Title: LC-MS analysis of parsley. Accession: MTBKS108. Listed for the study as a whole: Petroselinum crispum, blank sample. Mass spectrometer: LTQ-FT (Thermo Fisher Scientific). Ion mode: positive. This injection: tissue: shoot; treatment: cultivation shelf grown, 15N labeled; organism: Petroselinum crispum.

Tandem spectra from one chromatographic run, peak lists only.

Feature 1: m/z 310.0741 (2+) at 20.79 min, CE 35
130.1847 | 0.10
130.9039 | 0.96
180.1105 | 0.07
181.0536 | 0.05
233.0995 | 0.03
244.9604 | 0.37
262.9752 | 0.09
272.0234 | 0.39
277.9702 | 0.58
300.9760 | 1.00
358.0941 | 0.22
359.1247 | 0.98
385.0929 | 0.06
413.2532 | 0.13
488.1374 | 0.18
489.1311 | 0.60
542.3244 | 0.04
543.2424 | 0.15

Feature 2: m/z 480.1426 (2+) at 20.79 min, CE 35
183.3269 | 0.03
295.0694 | 0.04
300.4342 | 0.03
309.4666 | 0.66
310.1586 | 1.00
360.5262 | 0.10
375.2375 | 0.05
417.4106 | 0.02
434.4767 | 0.04
461.5631 | 0.04
462.2722 | 0.03
618.0349 | 0.03

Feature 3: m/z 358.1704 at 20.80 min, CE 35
130.9067 | 0.19
161.1280 | 0.12
178.9181 | 1.00
197.0847 | 0.94
211.0063 | 0.08
213.0184 | 0.39
215.1358 | 0.04
229.1668 | 0.24
237.1522 | 0.09
258.9200 | 0.07
259.7908 | 0.04
263.2061 | 0.11
265.0530 | 0.03
284.9005 | 0.08
294.8286 | 0.23
295.9478 | 0.66
341.3590 | 0.63
342.0269 | 0.14

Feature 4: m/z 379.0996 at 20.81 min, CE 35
173.2181 | 0.02
243.0007 | 0.03
246.8228 | 0.02
291.2310 | 0.02
334.3554 | 0.02
336.0672 | 1.00
342.2896 | 0.03
352.3126 | 0.04
361.2852 | 0.06
362.2055 | 0.06

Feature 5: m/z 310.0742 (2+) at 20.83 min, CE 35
130.0757 | 0.07
130.9264 | 0.94
180.0400 | 0.04
181.0231 | 0.05
244.9660 | 0.36
263.0248 | 0.06
271.9963 | 0.38
277.9949 | 0.56
300.9880 | 1.00
358.0628 | 0.19
359.0986 | 0.96
385.1965 | 0.06
413.1888 | 0.12
471.2841 | 0.04
488.1785 | 0.17
489.1362 | 0.62
542.2023 | 0.05
543.2631 | 0.13

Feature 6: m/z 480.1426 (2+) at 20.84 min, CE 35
244.9700 | 0.03
247.2522 | 0.02
294.8867 | 0.02
301.8851 | 0.03
309.9201 | 1.00
310.9480 | 0.01
331.1893 | 0.01
346.2090 | 0.02
375.3166 | 0.04
390.0528 | 0.02
413.2357 | 0.02
433.9362 | 0.02
435.9833 | 0.02
461.2721 | 0.02
462.4772 | 0.02
618.9205 | 0.02

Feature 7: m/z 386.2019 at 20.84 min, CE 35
170.9816 | 0.25
248.2949 | 0.28
258.9454 | 0.86
281.2984 | 0.86
294.9805 | 1.00
324.3790 | 0.19
339.3818 | 0.16
342.1871 | 0.27
350.2594 | 0.51
367.4090 | 0.26
368.2912 | 0.39
369.4532 | 0.28
372.8067 | 0.39

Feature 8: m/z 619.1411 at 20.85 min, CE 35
358.1636 | 0.04
359.1194 | 0.67
413.2490 | 0.02
471.2330 | 0.03
489.0932 | 1.00
490.1522 | 0.01
543.3305 | 0.02
600.5353 | 0.04
601.3574 | 0.22

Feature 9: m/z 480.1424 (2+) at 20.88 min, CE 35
209.2495 | 0.02
309.5856 | 0.72
310.1861 | 1.00
312.3648 | 0.01
359.1889 | 0.02
361.1573 | 0.04
375.9822 | 0.03
431.4910 | 0.02
451.8629 | 0.02
462.4068 | 0.02
489.3805 | 0.02
618.1764 | 0.03
619.3063 | 0.06

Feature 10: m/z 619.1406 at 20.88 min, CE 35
358.2043 | 0.06
359.1775 | 0.71
395.0941 | 0.01
413.2010 | 0.03
471.1716 | 0.06
488.3101 | 0.13
489.1797 | 1.00
490.3014 | 0.01
543.2751 | 0.02
600.3279 | 0.04
601.2881 | 0.26

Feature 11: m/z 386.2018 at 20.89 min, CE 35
203.1446 | 0.29
213.2578 | 0.24
241.9586 | 0.32
258.9636 | 0.63
280.1771 | 0.27
281.7491 | 0.39
290.3309 | 0.22
314.1812 | 0.29
324.3315 | 0.29
341.4027 | 0.71
344.7356 | 0.54
350.2547 | 1.00
355.3020 | 0.29
368.3889 | 0.80

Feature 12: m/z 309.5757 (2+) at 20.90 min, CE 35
129.9517 | 0.10
130.9760 | 0.75
202.9802 | 0.10
220.9720 | 0.09
244.4590 | 0.14
245.0732 | 0.21
263.0667 | 0.27
271.5134 | 0.14
272.1335 | 0.20
277.8265 | 0.50
291.0105 | 0.09
300.8990 | 1.00
358.1761 | 0.36
359.1165 | 0.70
413.2260 | 0.09
488.1997 | 0.29
489.1658 | 0.38
543.2731 | 0.11

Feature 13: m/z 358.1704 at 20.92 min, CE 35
114.9829 | 0.05
132.9315 | 0.01
150.0533 | 0.03
178.8056 | 0.02
208.8803 | 0.13
226.0849 | 0.01
241.1775 | 0.03
258.8104 | 0.28
264.0076 | 0.01
295.0854 | 1.00
310.2514 | 0.02
312.2241 | 0.01
339.8523 | 0.11
340.7727 | 0.86

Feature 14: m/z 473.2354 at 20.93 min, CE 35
133.1615 | 0.10
161.0714 | 0.09
162.9831 | 0.36
218.9378 | 0.16
221.0965 | 0.94
253.1408 | 0.81
265.1428 | 0.83
275.1725 | 0.10
293.0320 | 0.23
295.1375 | 0.10
303.3142 | 0.12
357.1812 | 0.10
369.1988 | 0.21
375.4546 | 0.10
389.3741 | 0.12
394.9052 | 0.13
454.4507 | 0.10
455.3225 | 1.00

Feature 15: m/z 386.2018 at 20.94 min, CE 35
178.8520 | 0.22
238.2444 | 0.13
281.8704 | 0.16
294.9656 | 0.65
324.3599 | 0.19
340.2901 | 1.00
361.2461 | 0.27
368.1816 | 0.53

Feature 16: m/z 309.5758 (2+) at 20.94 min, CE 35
130.1652 | 0.12
130.9943 | 0.75
203.0322 | 0.12
220.9842 | 0.10
244.8650 | 0.34
262.9713 | 0.28
271.5532 | 0.13
272.1985 | 0.19
277.8734 | 0.54
291.1063 | 0.09
300.9194 | 1.00
358.1798 | 0.38
359.1725 | 0.72
413.2307 | 0.07
488.2298 | 0.26
489.1567 | 0.47
542.1653 | 0.07
543.2706 | 0.10

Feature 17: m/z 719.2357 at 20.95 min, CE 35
385.4537 | 0.40
615.7899 | 1.00
631.5181 | 0.33
676.0831 | 0.30

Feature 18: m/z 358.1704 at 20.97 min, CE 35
114.9605 | 0.05
132.9523 | 0.01
150.0408 | 0.04
162.8850 | 0.04
178.9952 | 0.02
208.9026 | 0.17
258.2885 | 0.09
258.9039 | 0.28
295.0278 | 0.92
337.2445 | 0.01
340.7303 | 1.00

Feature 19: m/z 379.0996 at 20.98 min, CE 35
183.0448 | 0.08
197.0731 | 0.08
246.9637 | 0.55
251.0137 | 0.08
264.9066 | 0.13
276.9762 | 0.14
289.1679 | 0.09
293.0024 | 0.11
316.9014 | 0.07
324.1349 | 0.07
333.2855 | 0.41
347.0424 | 0.05
349.0072 | 0.37
360.3087 | 0.39
361.1947 | 1.00

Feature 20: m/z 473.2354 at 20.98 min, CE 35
132.9717 | 0.26
136.9803 | 0.10
202.9978 | 0.36
218.9061 | 0.12
220.9801 | 0.69
226.9321 | 0.07
253.0724 | 0.67
265.1455 | 0.78
295.1994 | 0.07
325.0075 | 0.11
351.1046 | 0.07
360.1691 | 0.07
368.6824 | 0.46
375.6632 | 0.09
381.1584 | 0.08
408.6597 | 0.10
427.4012 | 0.10
455.3080 | 1.00

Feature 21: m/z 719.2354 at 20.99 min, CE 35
378.0174 | 0.86
395.1275 | 1.00
597.1691 | 0.57
687.3603 | 1.00

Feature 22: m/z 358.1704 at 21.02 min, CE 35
114.8620 | 0.07
162.9349 | 0.03
196.0122 | 0.01
208.8183 | 0.12
211.1857 | 0.01
224.9742 | 0.01
226.1396 | 0.01
276.8123 | 0.03
286.3130 | 0.01
294.3638 | 0.19
295.0111 | 1.00
340.7703 | 0.84

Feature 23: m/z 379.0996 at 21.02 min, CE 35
159.8041 | 0.12
215.9790 | 0.10
231.0009 | 0.26
243.1125 | 0.26
246.2129 | 0.11
247.1236 | 0.82
271.0657 | 0.12
276.9517 | 0.19
282.9532 | 0.12
301.1888 | 0.11
311.8939 | 0.19
313.0294 | 0.14
313.6643 | 0.15
332.6681 | 0.23
337.0992 | 0.11
343.2605 | 0.10
348.8990 | 0.31
361.0085 | 1.00

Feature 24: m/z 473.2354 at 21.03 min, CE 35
132.9974 | 0.11
203.0526 | 0.21
221.1050 | 0.63
253.0595 | 0.78
259.2973 | 0.08
265.1081 | 1.00
275.1740 | 0.08
323.9968 | 0.08
324.9945 | 0.32
337.0178 | 0.07
354.9493 | 0.09
357.1365 | 0.31
383.0623 | 0.09
396.2101 | 0.08
400.6957 | 0.08
427.1875 | 0.41
455.1473 | 0.73
455.9765 | 0.08

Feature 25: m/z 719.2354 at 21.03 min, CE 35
379.2308 | 0.62
585.2551 | 0.71
621.5176 | 1.00
629.1008 | 0.62

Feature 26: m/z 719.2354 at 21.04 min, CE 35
653.6057 | 1.00

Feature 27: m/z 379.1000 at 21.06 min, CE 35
231.0442 | 0.11
235.9628 | 0.23
246.9454 | 0.39
252.9586 | 0.13
272.0435 | 0.17
276.1248 | 0.21
276.8139 | 0.21
300.8441 | 0.19
312.0436 | 0.14
314.9577 | 0.29
330.4025 | 0.18
335.0551 | 0.25
348.1852 | 0.27
349.0374 | 0.14
361.3675 | 1.00
362.2851 | 0.26
369.2947 | 0.19
370.1516 | 0.21

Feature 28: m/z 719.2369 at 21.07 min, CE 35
489.3578 | 1.00
553.0794 | 0.94
596.9573 | 0.81

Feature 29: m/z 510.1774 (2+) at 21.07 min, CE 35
339.6109 | 0.81
413.1547 | 1.00
474.1398 | 1.00

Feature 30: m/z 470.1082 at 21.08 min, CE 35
276.1458 | 0.07
322.0239 | 0.05
333.7873 | 0.01
335.9454 | 0.04
337.1695 | 0.01
360.0687 | 0.03
378.0701 | 0.14
388.0826 | 0.02
424.0291 | 1.00
452.4220 | 0.01

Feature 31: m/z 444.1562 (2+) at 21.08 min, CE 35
147.0788 | 0.16
229.0755 | 0.17
235.1656 | 0.16
296.1122 | 0.60
301.9213 | 0.18
313.3313 | 0.10
314.3917 | 0.20
339.9512 | 0.25
379.9562 | 0.14
398.2208 | 1.00
427.3961 | 0.16

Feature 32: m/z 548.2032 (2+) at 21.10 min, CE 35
297.6304 | 0.13
309.3200 | 0.92
313.1842 | 0.20
339.2133 | 1.00
355.3911 | 0.22
365.1345 | 0.25
385.5734 | 0.16
415.2428 | 0.34
426.0588 | 0.12
430.1344 | 0.20
440.3679 | 0.35
443.9662 | 0.75
451.2239 | 0.17
493.7528 | 0.13
501.4000 | 0.20
529.3531 | 0.22
885.7158 | 0.13

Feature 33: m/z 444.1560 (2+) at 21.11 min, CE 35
163.3015 | 0.14
314.2947 | 0.12
335.7671 | 0.06
339.9847 | 1.00
379.9909 | 0.08
398.1557 | 0.82
400.0297 | 0.09
425.3125 | 0.16
425.9930 | 0.23
429.6196 | 0.08

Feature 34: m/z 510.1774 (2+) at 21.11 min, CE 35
406.0892 | 1.00
409.0933 | 0.49

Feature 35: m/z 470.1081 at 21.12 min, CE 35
276.0658 | 0.09
321.9589 | 0.05
335.8515 | 0.03
360.1461 | 0.02
378.1294 | 0.16
388.0732 | 0.01
424.1070 | 1.00

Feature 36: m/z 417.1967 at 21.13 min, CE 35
179.1008 | 0.11
229.8546 | 0.15
253.1164 | 0.31
269.2882 | 0.14
285.1658 | 0.29
311.0212 | 0.15
311.9740 | 0.16
351.0315 | 0.57
359.8951 | 0.13
369.4439 | 0.09
398.9738 | 1.00
399.8904 | 0.17

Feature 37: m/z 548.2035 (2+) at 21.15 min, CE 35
339.3102 | 0.49
340.1467 | 0.29
378.3415 | 0.49
415.0101 | 0.18
457.7717 | 1.00
462.1105 | 0.26
488.3351 | 0.18
501.5735 | 0.33
529.6870 | 0.32
531.6341 | 0.24

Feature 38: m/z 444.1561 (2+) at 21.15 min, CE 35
215.0334 | 0.14
246.3370 | 0.19
266.0371 | 0.14
280.3608 | 0.13
316.9649 | 0.13
340.0706 | 1.00
347.5929 | 0.10
398.1895 | 0.90
400.2768 | 0.17

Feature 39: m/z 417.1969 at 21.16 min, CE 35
122.9598 | 0.12
135.0133 | 0.12
148.9589 | 0.20
169.1171 | 0.15
253.1808 | 0.35
295.3018 | 0.15
318.8333 | 0.15
371.0708 | 0.33
378.8793 | 0.15
398.8879 | 1.00

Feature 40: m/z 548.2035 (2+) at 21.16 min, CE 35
206.8126 | 0.01
208.0049 | 0.03
340.0494 | 1.00
340.6887 | 0.01
356.3582 | 0.02
400.3598 | 0.01
443.9434 | 0.92
471.2098 | 0.06
502.2773 | 0.02
530.3699 | 0.04
531.1913 | 0.01
532.8882 | 0.01
678.0963 | 0.03

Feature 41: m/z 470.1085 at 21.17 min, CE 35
276.0078 | 0.08
322.0944 | 0.05
335.8828 | 0.05
360.1893 | 0.04
378.1037 | 0.16
388.0127 | 0.01
424.1144 | 1.00

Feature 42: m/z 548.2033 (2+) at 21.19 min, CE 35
291.0559 | 0.13
309.0557 | 0.19
339.0047 | 0.44
355.6629 | 0.12
365.2713 | 0.36
398.3738 | 0.10
420.8292 | 0.17
443.7618 | 1.00
462.2256 | 0.15
503.1087 | 0.13
512.2086 | 0.12
516.5738 | 0.25
525.3088 | 0.12
528.8677 | 0.16
529.5546 | 0.14

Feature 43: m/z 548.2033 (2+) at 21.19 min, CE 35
213.0770 | 0.04
229.8115 | 0.01
340.0875 | 0.73
340.9995 | 0.01
394.9656 | 0.01
424.9834 | 0.02
429.9166 | 0.04
443.9634 | 1.00
484.3100 | 0.02
486.6760 | 0.02
504.3799 | 0.06
507.2885 | 0.02
530.9604 | 0.06

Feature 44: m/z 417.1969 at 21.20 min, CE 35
237.1700 | 0.18
302.1968 | 0.17
313.1702 | 0.19
340.6583 | 0.20
371.1756 | 0.20
394.0398 | 0.19
399.3142 | 1.00

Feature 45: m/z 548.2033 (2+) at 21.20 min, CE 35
299.3383 | 0.10
309.6835 | 0.21
340.3474 | 1.00
355.4217 | 0.14
382.1945 | 0.30
416.3623 | 0.14
444.5136 | 0.37
445.1673 | 0.31
451.2983 | 0.16
461.6010 | 0.16
502.9465 | 0.35
512.8218 | 0.24

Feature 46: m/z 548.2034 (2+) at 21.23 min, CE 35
208.8054 | 0.03
213.0362 | 0.04
235.8545 | 0.03
294.0933 | 0.03
316.9332 | 0.05
340.0738 | 0.66
341.1189 | 0.05
387.0723 | 0.05
396.3380 | 0.03
399.1329 | 0.02
416.2023 | 0.03
443.8278 | 1.00
486.6459 | 0.02
507.4683 | 0.03
530.8500 | 0.05
619.1642 | 0.02
679.2151 | 0.03
708.9382 | 0.03

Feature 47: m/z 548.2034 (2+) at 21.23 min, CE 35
296.6345 | 0.20
340.2803 | 0.82
354.4146 | 0.14
374.2767 | 0.14
394.2086 | 0.18
418.1898 | 0.12
444.0511 | 1.00
444.8110 | 0.13
472.3760 | 0.14
531.0381 | 0.37

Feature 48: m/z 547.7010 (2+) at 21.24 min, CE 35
216.8557 | 0.44
221.2112 | 0.54
263.0502 | 0.54
269.1931 | 0.44
283.4012 | 1.00
319.1176 | 0.58
339.2350 | 0.95
401.0919 | 0.45
487.9960 | 0.54

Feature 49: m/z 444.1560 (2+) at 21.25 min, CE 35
216.2791 | 0.02
236.0478 | 0.03
317.5534 | 0.03
340.2298 | 1.00
341.1584 | 0.02
347.9973 | 0.01
349.0468 | 0.01
398.1387 | 0.10
399.1170 | 0.05
471.1660 | 0.03
472.1561 | 0.02

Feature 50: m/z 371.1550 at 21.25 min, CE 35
133.0836 | 0.21
162.9971 | 0.18
219.1591 | 0.17
225.1281 | 0.16
235.1475 | 0.12
265.1872 | 0.14
266.9977 | 0.16
268.9371 | 0.70
280.9777 | 0.48
289.1387 | 0.14
310.2906 | 0.23
324.9902 | 0.63
328.3450 | 0.19
353.0331 | 1.00
355.1953 | 0.38

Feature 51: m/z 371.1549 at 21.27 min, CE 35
176.9261 | 0.18
208.7590 | 0.14
217.0954 | 0.11
221.2486 | 0.11
259.2404 | 0.30
264.8812 | 0.11
266.8247 | 0.28
293.3117 | 0.17
295.1479 | 0.16
325.1678 | 0.77
327.0367 | 0.19
353.3337 | 1.00
355.2393 | 0.36
362.2759 | 0.23

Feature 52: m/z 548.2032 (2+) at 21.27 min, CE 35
208.9513 | 0.12
298.5234 | 0.10
317.0870 | 0.12
341.2191 | 0.16
365.7579 | 0.19
417.2769 | 0.12
435.3223 | 0.10
444.1867 | 1.00
516.6509 | 0.12
530.7572 | 0.39

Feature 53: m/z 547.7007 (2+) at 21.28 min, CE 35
511.2333 | 1.00

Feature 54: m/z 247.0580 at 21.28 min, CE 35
115.0920 | 0.10
133.0813 | 0.04
136.8993 | 0.05
145.0487 | 0.09
159.1404 | 0.06
171.0070 | 0.09
172.9754 | 0.06
183.0771 | 0.04
184.9274 | 0.03
187.0432 | 0.13
200.9286 | 0.27
203.1586 | 0.03
204.2054 | 0.04
211.2294 | 0.05
218.1934 | 0.04
219.1735 | 0.05
228.9928 | 1.00
231.9415 | 0.14

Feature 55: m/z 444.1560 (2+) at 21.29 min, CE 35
236.1636 | 0.02
297.1294 | 0.01
317.3190 | 0.04
340.2955 | 1.00
398.1344 | 0.04
399.2450 | 0.03
471.2276 | 0.01

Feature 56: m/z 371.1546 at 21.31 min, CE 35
129.1678 | 0.11
133.1421 | 0.22
147.0635 | 0.18
208.8826 | 0.85
267.1060 | 1.00
283.2189 | 0.46
288.2238 | 0.25
295.2717 | 0.14
309.2826 | 0.29
310.3360 | 0.17
324.9944 | 0.80
329.0803 | 0.17
335.1902 | 0.16
343.8676 | 0.19
349.2332 | 0.20
353.1815 | 0.55
355.2632 | 0.28

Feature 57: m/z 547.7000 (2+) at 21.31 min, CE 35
264.9233 | 0.55
339.1774 | 0.36
363.4182 | 0.79
402.2817 | 0.45
415.1159 | 0.55
443.0624 | 0.55
443.8188 | 0.74
449.1115 | 1.00
486.6429 | 0.59

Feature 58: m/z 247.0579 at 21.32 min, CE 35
84.9355 | 0.04
115.0892 | 0.04
144.9590 | 0.05
156.9281 | 0.03
159.0877 | 0.05
162.8873 | 0.02
168.9703 | 0.06
171.0177 | 0.06
172.0690 | 0.03
173.0859 | 0.09
187.0631 | 0.04
198.9710 | 0.10
200.1270 | 0.02
201.0062 | 0.08
203.0621 | 0.04
204.9561 | 0.02
228.0021 | 0.09
229.0957 | 1.00

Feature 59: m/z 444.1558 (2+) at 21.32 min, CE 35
236.1453 | 0.02
317.1595 | 0.03
340.3596 | 1.00
341.3334 | 0.01
398.0730 | 0.03
399.1607 | 0.03
427.3026 | 0.01
471.2934 | 0.01
472.3025 | 0.02

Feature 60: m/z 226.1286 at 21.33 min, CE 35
162.9157 | 0.11
179.9994 | 0.02
208.2384 | 0.12
208.8513 | 1.00
